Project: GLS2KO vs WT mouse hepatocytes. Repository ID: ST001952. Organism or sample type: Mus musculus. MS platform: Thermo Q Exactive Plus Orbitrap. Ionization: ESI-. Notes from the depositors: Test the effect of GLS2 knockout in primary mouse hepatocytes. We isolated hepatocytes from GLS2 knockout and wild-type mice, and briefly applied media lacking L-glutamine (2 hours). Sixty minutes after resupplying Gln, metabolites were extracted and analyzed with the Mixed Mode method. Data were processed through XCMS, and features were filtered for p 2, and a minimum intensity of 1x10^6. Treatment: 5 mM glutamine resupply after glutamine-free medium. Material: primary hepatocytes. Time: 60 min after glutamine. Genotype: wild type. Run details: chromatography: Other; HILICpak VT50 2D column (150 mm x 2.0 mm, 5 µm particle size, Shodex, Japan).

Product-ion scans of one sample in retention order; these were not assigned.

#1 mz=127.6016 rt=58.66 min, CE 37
> 50 %:
93.8792 93.8914

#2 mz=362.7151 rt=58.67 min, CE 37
> 50 %:
362.7166
20–50 %:
126.9049
5–20 %:
51.2788 52.2826 75.2511 84.9099 93.1640 94.2860 162.6894 172.5865 206.6092 210.4304

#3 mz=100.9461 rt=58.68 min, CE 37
> 50 %:
100.9461
≤ 5 %:
84.9512

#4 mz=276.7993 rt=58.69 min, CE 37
> 50 %:
126.9050 276.7993

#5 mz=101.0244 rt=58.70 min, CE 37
> 50 %:
84.9511

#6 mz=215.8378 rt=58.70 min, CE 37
> 50 %:
215.8377
20–50 %:
126.9051
≤ 5 %:
50.6253 82.0184 91.7772 100.5700 100.7061 116.6989 130.5264

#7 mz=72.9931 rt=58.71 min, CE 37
> 50 %:
71.0580 72.9931
20–50 %:
71.0622
5–20 %:
56.1231

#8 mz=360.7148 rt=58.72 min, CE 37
> 50 %:
126.9053 360.7150
5–20 %:
74.0946 201.2181

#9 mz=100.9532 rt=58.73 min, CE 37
> 50 %:
84.9512

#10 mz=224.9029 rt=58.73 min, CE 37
> 50 %:
126.9052
5–20 %:
56.2143 56.7825 57.7485 59.5310 61.7921 72.3326 97.9315 124.5580

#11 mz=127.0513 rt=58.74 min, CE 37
> 50 %:
126.9051
≤ 5 %:
127.0497

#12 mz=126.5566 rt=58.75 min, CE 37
> 50 %:
126.9051
≤ 5 %:
127.0515

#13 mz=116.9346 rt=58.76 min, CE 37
> 50 %:
116.9352
20–50 %:
73.0295
5–20 %:
54.0178 62.7665 73.1377

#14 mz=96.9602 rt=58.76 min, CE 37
> 50 %:
96.9602
5–20 %:
61.5586 69.7596 78.9592

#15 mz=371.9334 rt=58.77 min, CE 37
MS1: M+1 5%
> 50 %:
126.9052

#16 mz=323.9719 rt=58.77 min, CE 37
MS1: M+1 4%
> 50 %:
126.9053
5–20 %:
251.9514
≤ 5 %:
102.0563 116.9196 240.7628

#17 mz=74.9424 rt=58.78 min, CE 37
> 50 %:
72.9931

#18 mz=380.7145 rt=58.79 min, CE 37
> 50 %:
126.9051
5–20 %:
380.7146

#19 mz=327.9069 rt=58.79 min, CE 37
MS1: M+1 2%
> 50 %:
126.9051
≤ 5 %:
187.0201 254.8186

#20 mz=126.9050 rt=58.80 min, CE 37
> 50 %:
126.9052

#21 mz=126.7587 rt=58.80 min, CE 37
> 50 %:
126.9051

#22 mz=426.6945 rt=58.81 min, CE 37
> 50 %:
126.9052 276.7999
5–20 %:
57.6547 72.7373 73.1522 75.0410 89.2074 92.3041

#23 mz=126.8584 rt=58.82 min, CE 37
> 50 %:
126.9051

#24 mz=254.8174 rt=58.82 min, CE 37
> 50 %:
126.9051
5–20 %:
254.8177
≤ 5 %:
50.7681 65.1323 72.2113 73.4421 90.4421 93.2868

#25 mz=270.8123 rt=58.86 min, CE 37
> 50 %:
126.9050
≤ 5 %:
52.5212 67.7958 72.4108 77.4996 109.3613 155.2457 211.7744 270.8127

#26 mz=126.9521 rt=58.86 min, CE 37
> 50 %:
126.9051
≤ 5 %:
127.0495

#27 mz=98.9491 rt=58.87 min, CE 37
> 50 %:
98.9492
≤ 5 %:
82.9542

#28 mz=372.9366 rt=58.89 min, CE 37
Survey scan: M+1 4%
> 50 %:
126.9051
≤ 5 %:
78.0496 101.5045 221.6029 336.1692

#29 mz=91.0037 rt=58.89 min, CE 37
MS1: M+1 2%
> 50 %:
56.2501 72.3696 73.3720

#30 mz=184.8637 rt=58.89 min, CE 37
> 50 %:
126.9053
20–50 %:
184.8637
5–20 %:
56.9154 73.6160 103.1968 128.3623

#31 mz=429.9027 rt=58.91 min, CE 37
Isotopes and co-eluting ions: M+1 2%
> 50 %:
126.9053
20–50 %:
71.7422
5–20 %:
50.1083 164.7839

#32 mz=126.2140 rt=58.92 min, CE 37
> 50 %:
51.5557 60.0846 71.1469 106.3494 113.9927

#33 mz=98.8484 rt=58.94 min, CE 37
> 50 %:
82.9542

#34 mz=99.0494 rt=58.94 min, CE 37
> 50 %:
82.9541
20–50 %:
99.0479

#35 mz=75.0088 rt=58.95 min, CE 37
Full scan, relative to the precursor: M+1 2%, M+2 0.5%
> 50 %:
75.0087
5–20 %:
72.9930

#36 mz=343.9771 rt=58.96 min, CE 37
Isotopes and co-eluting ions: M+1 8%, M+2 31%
> 50 %:
98.9491
20–50 %:
71.1377
≤ 5 %:
55.5858 62.3057 71.2484 88.0748 128.7482 254.1320

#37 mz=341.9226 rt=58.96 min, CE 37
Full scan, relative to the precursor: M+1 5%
> 50 %:
126.9052
≤ 5 %:
54.0268 56.3007 59.6001 78.0159 135.7110 139.2871 165.6580

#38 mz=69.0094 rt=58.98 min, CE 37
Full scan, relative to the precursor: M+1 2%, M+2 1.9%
> 50 %:
69.0096
5–20 %:
52.4921 60.3194 60.8990 63.2115

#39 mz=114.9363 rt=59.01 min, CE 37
> 50 %:
114.9363
5–20 %:
72.3876
≤ 5 %:
54.3453 57.6470 85.5976 98.4129 102.9158 109.3141

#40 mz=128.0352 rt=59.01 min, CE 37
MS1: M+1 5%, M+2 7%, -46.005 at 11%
> 50 %:
128.0349
20–50 %:
64.7671 66.4842 68.5719 70.4218 72.2868 72.6315 72.8936 122.2246

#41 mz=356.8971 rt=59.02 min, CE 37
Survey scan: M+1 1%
> 50 %:
126.9051
≤ 5 %:
78.9225 97.9046 254.8195

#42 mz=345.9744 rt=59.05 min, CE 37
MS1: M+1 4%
> 50 %:
100.9459
5–20 %:
131.1627 140.0106 173.8112 182.1611 315.2235

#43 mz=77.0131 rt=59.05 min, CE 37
> 50 %:
65.7475 77.0127
20–50 %:
54.0298

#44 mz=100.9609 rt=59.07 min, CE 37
> 50 %:
84.9513
20–50 %:
71.0204

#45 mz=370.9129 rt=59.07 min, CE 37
> 50 %:
126.9050
5–20 %:
59.1432 70.5729 85.2687 85.4976 105.5331 112.7520 152.6569 179.1200 266.7365

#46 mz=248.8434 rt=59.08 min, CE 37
> 50 %:
98.9492
5–20 %:
126.9051 248.8439
≤ 5 %:
71.8785 112.9049 198.9418

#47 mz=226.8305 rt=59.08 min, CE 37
> 50 %:
99.9259 226.8307
≤ 5 %:
65.9831 123.0156

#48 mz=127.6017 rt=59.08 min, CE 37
> 50 %:
56.7709 59.4191 71.9578 76.5730

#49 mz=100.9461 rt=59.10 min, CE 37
> 50 %:
100.9462
≤ 5 %:
84.9514

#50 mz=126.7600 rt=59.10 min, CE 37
> 50 %:
126.9052
≤ 5 %:
127.0512

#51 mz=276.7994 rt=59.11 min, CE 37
> 50 %:
126.9051 276.7995

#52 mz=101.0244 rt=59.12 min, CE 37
> 50 %:
84.9513

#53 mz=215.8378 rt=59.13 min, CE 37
> 50 %:
126.9051 215.8376
≤ 5 %:
60.9522 198.9788

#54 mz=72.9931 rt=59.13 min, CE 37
> 50 %:
72.9930
20–50 %:
50.5622 50.5736 52.9044 58.8832 63.4253 63.5395

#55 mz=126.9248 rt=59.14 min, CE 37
> 50 %:
126.9051

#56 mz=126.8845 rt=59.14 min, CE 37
> 50 %:
126.9051
≤ 5 %:
127.0499

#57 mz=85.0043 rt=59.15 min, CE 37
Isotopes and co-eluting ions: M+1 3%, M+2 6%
> 50 %:
85.0045
5–20 %:
52.0551 71.7224 72.4125

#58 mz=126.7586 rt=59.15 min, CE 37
> 50 %:
126.9051
≤ 5 %:
127.0492

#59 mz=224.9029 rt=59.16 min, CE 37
> 50 %:
126.9053
≤ 5 %:
60.1721 60.2023 71.5901 87.5116 126.0062 137.3220 142.4607 181.6445

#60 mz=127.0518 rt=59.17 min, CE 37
> 50 %:
126.9052

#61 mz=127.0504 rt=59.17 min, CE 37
> 50 %:
71.0584 127.0477

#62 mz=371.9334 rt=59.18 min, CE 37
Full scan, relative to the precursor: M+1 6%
> 50 %:
126.9051
≤ 5 %:
71.0534

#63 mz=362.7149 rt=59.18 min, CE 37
> 50 %:
126.9053 362.7167
5–20 %:
61.8613 72.6121 109.6554 137.6354 143.7592 290.8088

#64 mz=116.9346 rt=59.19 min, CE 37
> 50 %:
116.9349
20–50 %:
73.0295
5–20 %:
63.0130 99.9257

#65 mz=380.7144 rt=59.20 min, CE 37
> 50 %:
126.9051
5–20 %:
380.7150

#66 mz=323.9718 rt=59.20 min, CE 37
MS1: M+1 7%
> 50 %:
126.9051
5–20 %:
251.9512
≤ 5 %:
64.9314 102.0566 158.1243 165.8903 231.2325

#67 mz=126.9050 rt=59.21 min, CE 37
> 50 %:
126.9051

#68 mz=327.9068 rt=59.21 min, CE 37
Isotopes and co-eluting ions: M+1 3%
> 50 %:
126.9052

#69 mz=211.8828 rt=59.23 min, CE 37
> 50 %:
126.9050
5–20 %:
72.4127 80.6350 119.5715 182.5421

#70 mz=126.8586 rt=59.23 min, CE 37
> 50 %:
126.9051
≤ 5 %:
127.0512

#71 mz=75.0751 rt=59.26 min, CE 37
> 50 %:
72.9931

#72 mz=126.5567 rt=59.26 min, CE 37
> 50 %:
126.9052
≤ 5 %:
127.0496

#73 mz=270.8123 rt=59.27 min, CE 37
> 50 %:
126.9052
≤ 5 %:
270.8119

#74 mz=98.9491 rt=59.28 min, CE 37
> 50 %:
98.9491
≤ 5 %:
82.9542

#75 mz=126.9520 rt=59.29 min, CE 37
> 50 %:
126.9052

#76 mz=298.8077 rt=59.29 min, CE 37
> 50 %:
126.9054
20–50 %:
79.0782 162.9301 199.2398 234.0531

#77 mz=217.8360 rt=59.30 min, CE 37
> 50 %:
217.8362
20–50 %:
126.9053
5–20 %:
71.7150 78.5856 97.3861
≤ 5 %:
50.9376 53.3976

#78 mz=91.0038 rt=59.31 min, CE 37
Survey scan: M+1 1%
> 50 %:
53.7584 71.7080 72.5679 73.9841

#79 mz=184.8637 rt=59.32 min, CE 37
> 50 %:
126.9050
20–50 %:
184.8637
5–20 %:
140.7896
≤ 5 %:
52.2446 66.3763 70.7138

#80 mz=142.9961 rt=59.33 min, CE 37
> 50 %:
75.0088
20–50 %:
57.5004 59.0137 90.3066 91.6461 101.5508

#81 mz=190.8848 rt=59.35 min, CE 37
> 50 %:
190.8851
20–50 %:
174.8900
5–20 %:
90.0993
≤ 5 %:
130.0491

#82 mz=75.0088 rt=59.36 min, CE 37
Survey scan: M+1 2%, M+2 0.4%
> 50 %:
75.0087
5–20 %:
72.9931

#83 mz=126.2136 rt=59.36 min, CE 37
> 50 %:
50.1294 55.5061 72.5207 126.2115

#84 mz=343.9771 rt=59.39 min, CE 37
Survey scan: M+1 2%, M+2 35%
> 50 %:
98.9491
5–20 %:
56.7363 70.6313 78.8700 109.3512 183.1013 193.4390 341.4595

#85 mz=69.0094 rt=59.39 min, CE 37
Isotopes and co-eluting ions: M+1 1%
> 50 %:
69.0095
20–50 %:
68.9958

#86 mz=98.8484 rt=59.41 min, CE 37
> 50 %:
82.9543

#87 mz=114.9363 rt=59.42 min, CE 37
> 50 %:
114.9365
5–20 %:
71.2542 71.2583 97.3843
≤ 5 %:
60.1619 70.0865 102.3959 110.0355

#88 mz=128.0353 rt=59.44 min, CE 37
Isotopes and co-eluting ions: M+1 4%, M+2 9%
> 50 %:
128.0358
20–50 %:
60.4193 72.6092
5–20 %:
61.1617 70.4556 75.2463 99.6571 116.5156

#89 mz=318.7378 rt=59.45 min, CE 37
> 50 %:
318.7374
5–20 %:
87.0390 126.9049 241.1347

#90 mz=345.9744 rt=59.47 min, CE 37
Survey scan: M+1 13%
> 50 %:
100.9461
5–20 %:
72.7234 79.6253 84.1405 105.9479 108.1629 209.4142

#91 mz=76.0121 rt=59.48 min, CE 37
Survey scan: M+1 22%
> 50 %:
76.0123
5–20 %:
52.4965 62.6196 72.6288
